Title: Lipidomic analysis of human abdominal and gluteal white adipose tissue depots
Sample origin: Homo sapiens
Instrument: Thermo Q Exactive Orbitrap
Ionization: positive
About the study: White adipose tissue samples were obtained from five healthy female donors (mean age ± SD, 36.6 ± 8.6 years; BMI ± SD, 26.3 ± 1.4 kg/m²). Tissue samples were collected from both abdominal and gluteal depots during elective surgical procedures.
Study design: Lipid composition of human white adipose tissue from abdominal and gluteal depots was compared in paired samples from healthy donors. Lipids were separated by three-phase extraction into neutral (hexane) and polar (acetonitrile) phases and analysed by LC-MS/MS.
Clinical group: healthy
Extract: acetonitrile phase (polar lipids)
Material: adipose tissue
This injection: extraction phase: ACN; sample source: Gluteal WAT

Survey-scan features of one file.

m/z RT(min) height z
457.2753 19.12 4.7e4 -
1142.3698 19.16 2.9e5 1
832.7404 19.21 1.4e5 -
837.6950 19.21 1.1e5 1
613.5606 19.21 5.5e4 -
479.1074 19.21 5.5e4 -
709.5169 19.25 5.7e4 -
532.4402 19.25 4.9e4 -
754.6926 19.30 1.5e5 -
421.8894 19.30 6.0e4 -
300.2174 19.30 5.4e4 -
863.7109 19.30 5.3e4 -
481.2850 19.30 4.9e4 -
759.6486 19.34 1.5e5 -
833.7438 19.34 6.5e4 -
282.2796 19.34 5.6e4 -
427.2463 19.34 5.5e4 -
426.2189 19.34 5.1e4 -
372.0664 19.34 4.7e4 -
780.7086 19.38 2.8e5 1
785.6643 19.38 2.5e5 1
880.7612 19.38 7.0e4 -
858.7567 19.38 6.4e4 -
837.7383 19.38 5.4e4 -
333.3351 19.38 5.0e4 -
400.8283 19.38 4.8e4 -
363.1724 19.38 4.4e4 -
319.2249 19.38 4.2e4 -
806.7246 19.43 2.7e5 1
514.8767 19.43 8.5e4 -
752.7924 19.43 5.3e4 -
811.6805 19.47 2.4e5 1
922.7880 19.47 2.2e5 1
927.7428 19.47 1.6e5 1
659.5146 19.47 5.6e4 -
356.3892 19.47 5.1e4 -
588.5531 19.47 4.8e4 -
585.4773 19.47 4.6e4 -
261.0775 19.47 4.6e4 -
448.3516 19.47 4.5e4 -
263.1647 19.47 4.2e4 -
261.0928 19.56 5.6e4 -
924.7898 19.61 1.1e5 -
483.9820 19.61 7.3e4 -
929.7439 19.61 6.7e4 -
406.9538 19.61 5.9e4 -
841.6688 19.65 2.8e5 1
476.3302 19.65 4.7e4 -
372.1669 19.69 5.4e4 -
582.8633 19.69 4.8e4 -
867.6847 19.74 4.9e5 1
919.7164 19.74 4.2e5 1
875.7850 19.74 2.1e5 -
926.8186 19.74 1.4e5 1
683.6018 19.74 1.4e5 1
815.6546 19.74 1.4e5 1
390.3223 19.74 5.9e4 -
267.1583 19.74 5.4e4 -
643.8352 19.74 4.5e4 -
475.3108 19.78 5.8e4 -
615.4571 19.78 5.7e4 -
445.6372 19.78 5.7e4 -
319.2251 19.78 5.5e4 -
493.1232 19.83 1.1e5 -
282.2796 19.83 5.0e4 -
356.3891 19.83 4.7e4 -
818.7818 19.87 6.4e4 -
570.4378 19.87 5.8e4 -
768.7089 19.92 4.9e5 1
773.6642 19.92 4.0e5 1
862.7504 19.92 6.9e4 -
414.1839 19.92 6.0e4 -
359.2052 19.92 6.0e4 -
891.7849 19.92 5.9e4 -
954.7595 19.92 5.4e4 -
575.1262 19.92 4.9e4 -
427.2462 19.96 6.3e4 -
298.2461 19.96 5.2e4 -
457.2749 19.96 5.1e4 -
637.4690 20.05 7.0e4 -
306.2432 20.05 5.7e4 -
270.3161 20.05 5.7e4 -
453.1667 20.05 5.3e4 -
426.8427 20.05 5.1e4 -
687.2028 20.05 5.0e4 -
396.9074 20.05 4.5e4 -
922.7881 20.09 2.5e5 1
927.7432 20.09 2.3e5 1
571.4293 20.09 6.2e4 -
974.8160 20.09 5.7e4 -
839.7116 20.14 2.8e5 1
886.7885 20.14 1.4e5 1
439.1513 20.14 1.1e5 -
891.7432 20.14 1.0e5 -
834.7560 20.18 3.5e5 1
299.2223 20.18 6.1e4 -
255.1959 20.18 5.9e4 -
408.9194 20.23 4.6e4 -
833.2426 20.23 4.6e4 -
860.7717 20.27 3.0e5 1
865.7268 20.27 2.7e5 1
950.8181 20.27 6.3e4 -
402.8251 20.27 5.0e4 -
341.2687 20.27 4.9e4 -
737.5560 20.32 4.6e5 1
732.6007 20.32 2.0e5 1
829.6694 20.32 5.9e4 -
450.3585 20.32 5.7e4 -
773.5473 20.32 4.4e4 -
945.7329 20.36 6.4e4 -
575.8485 20.36 5.7e4 -
504.8608 20.36 5.2e4 -
924.8031 20.40 2.9e5 1
929.7585 20.40 2.5e5 1
460.2934 20.40 4.7e4 -
672.5263 20.45 5.3e4 -
787.6790 20.49 3.2e5 1
782.7243 20.49 3.2e5 1
898.7886 20.49 3.0e5 1
808.7401 20.54 4.5e5 1
813.6955 20.54 3.7e5 1
561.1108 20.54 6.8e4 -
406.9534 20.54 6.0e4 -
293.1737 20.54 5.9e4 -
578.3751 20.54 5.2e4 -
258.1364 20.58 6.6e4 -
300.2174 20.63 4.7e4 -
726.6247 20.63 4.6e4 -
928.8331 20.67 3.6e5 1
973.7453 20.67 1.1e5 -
752.7915 20.67 6.5e4 -
461.3283 20.67 6.4e4 -
832.2421 20.67 6.0e4 -
659.4831 20.67 5.1e4 -
601.4717 20.67 4.7e4 -
502.4110 20.71 5.8e4 -
372.1668 20.71 5.7e4 -
879.8131 20.76 7.3e4 -
453.1669 20.76 5.2e4 -
760.5849 20.76 5.1e4 -
903.8172 20.80 4.3e5 1
926.8174 20.80 2.4e5 1
408.9191 20.80 6.0e4 -
699.5972 20.80 5.8e4 -
356.3893 20.80 5.8e4 -
577.5197 20.80 5.2e4 -
843.6844 20.85 3.1e5 1
769.5275 20.85 3.0e5 1
931.7731 20.85 1.8e5 1
764.5730 20.85 1.5e5 -
947.7300 20.85 1.4e5 -
464.8954 20.85 7.5e4 -
516.3918 20.85 6.0e4 -
470.3336 20.85 5.8e4 -
699.7974 20.85 5.0e4 -
335.2209 20.85 4.7e4 -
415.1065 20.89 5.4e4 -
504.3210 20.89 5.3e4 -
730.5852 20.94 4.6e5 1
713.5580 20.94 2.1e5 -
425.1354 20.94 1.5e5 -
601.5241 20.94 7.8e4 -
307.1904 20.94 6.2e4 -
269.1752 20.94 5.6e4 -
396.9073 20.94 5.4e4 -
489.8770 20.98 5.3e4 -
888.8033 21.07 2.3e5 1
893.7583 21.07 1.9e5 1
432.9193 21.12 6.0e4 -
358.3686 21.12 5.8e4 -
837.7377 21.16 5.6e4 -
328.2571 21.16 4.9e4 -
862.7876 21.21 5.0e5 1
593.4430 21.21 6.0e4 -
457.2759 21.21 5.3e4 -
436.8583 21.21 4.6e4 -
867.7430 21.25 3.8e5 1
582.8639 21.25 6.3e4 -
638.3101 21.25 5.6e4 -
358.8546 21.25 4.6e4 -
371.8853 21.29 5.8e4 -
575.1266 21.29 4.4e4 -
300.2175 21.34 4.8e4 -
684.6139 21.34 4.7e4 -
643.8362 21.38 5.1e4 -
303.1585 21.38 4.4e4 -
836.7716 21.43 3.4e5 1
841.7271 21.43 3.1e5 1
269.1753 21.43 5.4e4 -
528.9134 21.43 4.6e4 -
409.3728 21.43 4.1e4 -
615.4572 21.47 5.3e4 -
294.2411 21.47 5.1e4 -
255.9785 21.47 4.8e4 -
270.3161 21.56 5.1e4 -
281.2117 21.56 4.9e4 -
263.1647 21.56 4.8e4 -
726.6251 21.56 4.6e4 -
930.8491 21.60 2.9e5 1
928.8341 21.60 2.2e5 1
933.7900 21.60 1.5e5 -
453.1669 21.60 5.0e4 -
810.7553 21.65 3.7e5 1
815.7112 21.65 3.1e5 1
659.5154 21.65 6.5e4 -
333.3351 21.65 5.6e4 -
319.2252 21.65 5.5e4 -
502.4113 21.69 5.7e4 -
894.8100 21.69 4.5e4 -
392.9375 21.69 4.4e4 -
905.8330 21.74 4.6e5 -
890.8190 21.74 1.5e5 1
949.7460 21.74 1.5e5 -
577.5200 21.74 9.9e4 -
657.5873 21.74 6.6e4 -
550.2191 21.74 5.6e4 -
335.2212 21.74 5.5e4 -
687.2028 21.74 5.5e4 -
313.0976 21.74 5.2e4 -
699.7978 21.74 5.1e4 -
402.3585 21.74 4.8e4 -
299.1477 21.74 4.6e4 -
356.3893 21.78 5.4e4 -
571.4293 21.78 5.2e4 -
432.9192 21.78 5.0e4 -
672.5272 21.78 4.9e4 -
448.3515 21.92 5.9e4 -
871.7158 21.96 3.5e5 1
542.9290 21.96 5.1e4 -
532.8827 21.96 4.8e4 -
311.1272 21.96 4.6e4 -
390.3224 22.00 4.8e4 -
593.4428 22.09 5.5e4 -
504.3214 22.09 5.0e4 -
833.2423 22.09 4.7e4 -
906.7755 22.14 6.0e4 -
280.2358 22.14 4.1e4 -
829.7272 22.18 5.2e5 1
864.8036 22.18 1.1e5 -
895.7743 22.27 1.0e5 -
891.8226 22.27 7.6e4 -
688.5226 22.31 6.1e4 -
774.2750 22.31 6.0e4 -
359.8595 22.31 5.7e4 -
816.5705 22.31 4.9e4 -
281.2117 22.36 4.7e4 -
839.7907 22.40 9.1e4 -
415.1066 22.40 5.1e4 -
843.7428 22.45 1.1e5 1
358.3687 22.45 5.2e4 -
396.9076 22.45 4.8e4 -
869.7586 22.49 1.0e5 1
865.8070 22.49 7.5e4 -
411.1198 22.49 7.3e4 -
601.5243 22.49 6.7e4 -
406.9537 22.49 5.9e4 -
376.3068 22.49 5.4e4 -
571.4293 22.49 4.8e4 -
325.2006 22.49 4.5e4 -
935.8066 22.54 1.5e5 -
930.8506 22.54 1.5e5 1
378.9012 22.54 9.3e4 -
333.3352 22.58 5.5e4 -
606.7886 22.58 4.8e4 -
582.8637 22.62 4.5e4 -
391.3419 22.62 4.3e4 -
270.3161 22.67 5.6e4 -
479.1075 22.67 5.3e4 -
481.2850 22.67 4.6e4 -
352.9844 22.67 4.6e4 -
838.7877 22.71 1.3e5 -
264.9289 22.71 5.2e4 -
556.9443 22.71 5.1e4 -
311.1271 22.71 4.7e4 -
390.3223 22.71 4.7e4 -
683.6028 22.76 4.9e4 -
558.5106 22.76 4.5e4 -
925.7633 22.80 1.3e5 1
643.8361 22.80 5.7e4 -
263.1648 22.80 4.7e4 -
338.3424 22.80 4.1e4 -
402.3583 22.84 5.6e4 -
894.8105 22.84 5.2e4 -
326.2332 22.84 4.8e4 -
281.2118 22.89 4.2e4 -
356.2893 22.93 4.9e4 -
899.7468 22.98 8.9e4 -
672.7782 22.98 4.7e4 -
448.3516 23.02 6.1e4 -
446.8888 23.07 1.1e5 -
726.6255 23.07 5.2e4 -
286.9077 23.07 4.9e4 -
325.2377 23.07 4.7e4 -
303.2900 23.07 4.6e4 -
305.1733 23.07 4.1e4 -
699.5976 23.11 5.7e4 -
313.0978 23.11 5.5e4 -
974.8147 23.11 5.4e4 -
908.7929 23.16 6.4e4 -
300.2175 23.16 5.2e4 -
907.7784 23.16 4.9e4 -
274.8818 23.20 5.8e4 -
267.2324 23.20 4.8e4 -
853.8055 23.24 1.2e5 -
269.1753 23.24 5.7e4 -
537.1676 23.24 5.3e4 -
325.2009 23.24 4.8e4 -
326.3424 23.24 4.5e4 -
272.2226 23.24 4.5e4 -
857.7582 23.29 1.6e5 1
565.8198 23.29 5.7e4 -
298.2462 23.29 5.6e4 -
684.6141 23.29 5.6e4 -
557.8644 23.29 5.2e4 -
659.5156 23.29 5.2e4 -
358.3685 23.29 4.7e4 -
528.9134 23.33 5.6e4 -
281.2116 23.33 5.3e4 -
585.4778 23.33 4.3e4 -
476.3080 23.38 5.1e4 -
352.9845 23.38 4.7e4 -
326.2331 23.38 4.5e4 -
328.2570 23.38 4.3e4 -
767.7855 23.38 4.2e4 -
575.1266 23.47 4.5e4 -
833.2431 23.47 4.3e4 -
291.8720 23.47 4.2e4 -
288.9559 23.47 3.9e4 -
461.3281 23.51 5.0e4 -
363.1723 23.51 5.0e4 -
415.1067 23.51 4.7e4 -
263.1648 23.55 5.7e4 -
342.2643 23.55 4.4e4 -
864.7660 23.64 3.3e5 -
892.7973 23.64 2.6e5 1
866.7810 23.64 2.4e5 1
890.7823 23.64 2.2e5 1
838.7507 23.64 2.1e5 1
906.7757 23.64 1.7e5 -
836.7349 23.64 1.6e5 1
862.7520 23.64 1.5e5 -
874.7871 23.64 1.0e5 -
853.7305 23.64 9.9e4 -
908.7924 23.64 9.8e4 -
714.4705 23.64 8.6e4 -
794.7248 23.64 7.9e4 -
820.7400 23.64 7.3e4 -
888.7667 23.64 6.8e4 -
670.5634 23.64 6.6e4 -
810.7192 23.64 5.2e4 -
675.4164 23.64 5.2e4 -
703.8683 23.64 4.9e4 -
319.2252 23.64 4.9e4 -
532.8828 23.64 4.7e4 -
932.8657 23.69 5.2e4 -
558.5107 23.69 4.6e4 -
264.9289 23.69 4.5e4 -
830.8076 23.78 4.5e4 -
414.1841 23.78 4.5e4 -
383.3165 23.78 4.4e4 -
307.1904 23.86 6.0e4 -
643.8362 23.86 5.5e4 -
593.5996 23.86 5.4e4 -
311.1274 23.86 4.6e4 -
476.9062 23.86 4.3e4 -
454.8666 23.91 4.5e4 -
726.6252 23.95 5.1e4 -
906.8503 24.00 1.0e5 1
974.8148 24.00 5.4e4 -
833.2432 24.00 4.6e4 -
532.3859 24.00 4.6e4 -
585.4777 24.04 5.0e4 -
357.2044 24.04 4.8e4 -
300.2175 24.08 5.1e4 -
303.2901 24.08 5.0e4 -
335.2566 24.08 5.0e4 -
820.7792 24.08 4.3e4 -
329.3613 24.13 4.2e4 -
436.8585 24.17 4.0e4 -
787.8428 24.22 9.6e4 -
635.8808 24.22 7.5e4 -
312.2534 24.22 6.1e4 -
625.8516 24.22 4.8e4 -
372.1367 24.22 4.7e4 -
415.1068 24.22 4.4e4 -
436.8727 24.26 4.8e4 -
518.4337 24.26 4.7e4 -
383.3164 24.26 4.2e4 -
880.8326 24.31 7.8e4 -
481.2851 24.31 6.0e4 -
885.7882 24.31 5.4e4 -
532.8829 24.31 4.5e4 -
453.1670 24.31 4.1e4 -
606.7885 24.35 5.8e4 -
267.2324 24.35 5.1e4 -
577.5200 24.35 5.1e4 -
341.0942 24.39 6.1e4 -
390.3223 24.39 4.9e4 -
311.1271 24.39 4.9e4 -
336.2388 24.39 4.8e4 -
